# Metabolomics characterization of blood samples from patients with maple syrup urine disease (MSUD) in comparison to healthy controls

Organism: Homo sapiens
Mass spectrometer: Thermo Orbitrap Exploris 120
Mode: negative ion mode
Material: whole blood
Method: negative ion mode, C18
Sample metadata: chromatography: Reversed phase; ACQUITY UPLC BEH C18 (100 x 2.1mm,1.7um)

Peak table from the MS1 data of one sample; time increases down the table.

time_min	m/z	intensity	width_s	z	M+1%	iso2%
7.49	308.800	2.6e6	6	-	-	-
7.49	446.738	2.0e6	4	-	-	-
7.49	176.825	1.2e6	4	-	-	-
7.49	229.807	1.1e6	8	-	-	-
7.49	406.717	1.0e6	4	-	-	-
7.49	290.802	9.9e5	8	-	-	-
7.49	299.772	8.7e5	5	-	-	-
7.49	258.762	8.1e5	4	-	-	-
7.49	364.798	7.9e5	6	-	-	-
7.49	296.793	7.8e5	8	-	-	-
7.49	339.793	7.2e5	5	-	-	-
7.49	374.827	6.8e5	3	-	-	-
7.49	206.845	5.7e5	5	-	-	-
7.49	366.795	5.6e5	8	-	-	-
7.49	404.720	5.0e5	4	-	-	-
7.49	414.722	4.7e5	3	-	-	-
7.49	156.907	4.7e5	9	-	-	-
7.49	362.801	4.5e5	9	-	-	-
7.49	390.716	4.5e5	6	-	-	-
7.49	132.913	3.9e5	5	-	-	-
7.50	298.771	2.1e6	7	-	-	-
7.50	292.799	1.9e6	8	1	27	79
7.50	301.769	1.7e6	6	-	-	-
7.50	328.763	1.4e6	5	1	30	81
7.50	388.719	1.2e6	5	-	-	-
7.50	298.744	1.1e6	6	-	-	-
7.50	265.854	9.2e5	9	-	-	-
7.50	339.813	8.0e5	4	-	-	-
7.50	327.787	7.2e5	9	-	-	-
7.50	155.945	7.2e5	8	-	-	-
7.50	481.789	6.8e5	4	-	-	-
7.50	326.723	6.7e5	7	-	-	-
7.50	262.844	6.2e5	6	-	-	-
7.50	471.759	5.7e5	2	-	-	-
7.50	204.848	5.7e5	9	-	-	-
7.50	341.790	5.6e5	3	-	-	-
7.50	157.944	5.5e5	7	-	-	-
7.50	331.761	5.2e5	8	-	-	-
7.50	356.767	5.0e5	6	-	-	-
7.50	242.805	4.4e5	3	-	-	-
7.50	469.763	4.3e5	3	-	-	-
7.50	352.772	3.9e5	2	-	-	-
7.50	184.867	3.5e5	3	-	-	-
7.51	223.815	2.2e6	8	1	21	-
7.51	314.792	2.2e6	5	1	30	41
7.51	251.831	2.1e6	10	-	-	-
7.51	304.825	1.7e6	7	-	-	-
7.51	253.828	1.7e6	8	-	-	-
7.51	260.847	1.0e6	8	-	-	-
7.51	160.805	1.0e6	7	-	-	-
7.51	138.891	9.3e5	4	-	-	-
7.51	130.862	7.9e5	9	-	-	-
7.51	130.917	7.8e5	12	-	-	-
7.51	140.887	7.3e5	8	-	-	-
7.51	218.871	7.1e5	5	-	-	-
7.51	308.774	7.1e5	8	-	-	-
7.51	337.816	6.6e5	6	-	-	-
7.51	140.949	6.4e5	12	-	-	-
7.51	349.748	6.4e5	7	-	-	-
7.51	244.801	6.0e5	4	-	-	-
7.51	155.875	5.8e5	9	-	-	-
7.51	150.953	5.6e5	15	-	-	-
7.51	408.714	5.4e5	4	-	-	-
7.51	422.686	4.6e5	4	-	-	-
7.51	398.685	4.5e5	3	-	-	-
7.51	148.984	4.5e5	4	-	-	-
7.51	208.842	4.5e5	2	-	-	-
7.51	334.755	4.4e5	4	-	-	-
7.51	125.912	4.1e5	5	-	-	-
7.51	392.667	4.1e5	6	-	-	-
7.51	296.747	3.7e5	6	-	-	-
7.52	304.763	3.0e6	6	1	28	36
7.52	186.924	2.4e6	11	-	-	-
7.52	208.905	2.3e6	14	-	-	-
7.52	319.735	1.8e6	8	-	-	-
7.52	160.881	1.1e6	9	-	-	-
7.52	258.850	1.0e6	9	-	-	-
7.52	288.879	9.9e5	9	-	-	-
7.52	204.791	7.3e5	5	-	-	-
7.52	303.829	7.0e5	3	-	-	-
7.52	155.948	6.8e5	4	-	-	-
7.52	210.902	5.8e5	14	-	-	-
7.52	426.680	5.1e5	7	-	-	-
7.52	208.786	4.8e5	3	-	-	-
7.52	214.850	4.7e5	6	-	-	-
7.52	425.684	4.4e5	3	-	-	-
7.52	221.081	4.3e5	10	-	-	-
7.52	416.652	4.2e5	3	-	-	-
7.52	490.586	3.8e5	4	-	-	-
7.52	157.915	3.6e5	3	-	-	-
7.53	378.690	9.0e5	5	-	-	-
7.53	300.742	8.5e5	9	-	-	-
7.53	329.785	7.4e5	9	-	-	-
7.53	297.911	7.3e5	8	-	-	-
7.53	376.693	7.1e5	6	-	-	-
7.53	424.683	6.5e5	6	-	-	-
7.53	121.028	6.2e5	19	-	-	-
7.53	157.871	5.7e5	10	-	-	-
7.53	414.654	4.9e5	5	-	-	-
7.53	262.756	4.6e5	3	-	-	-
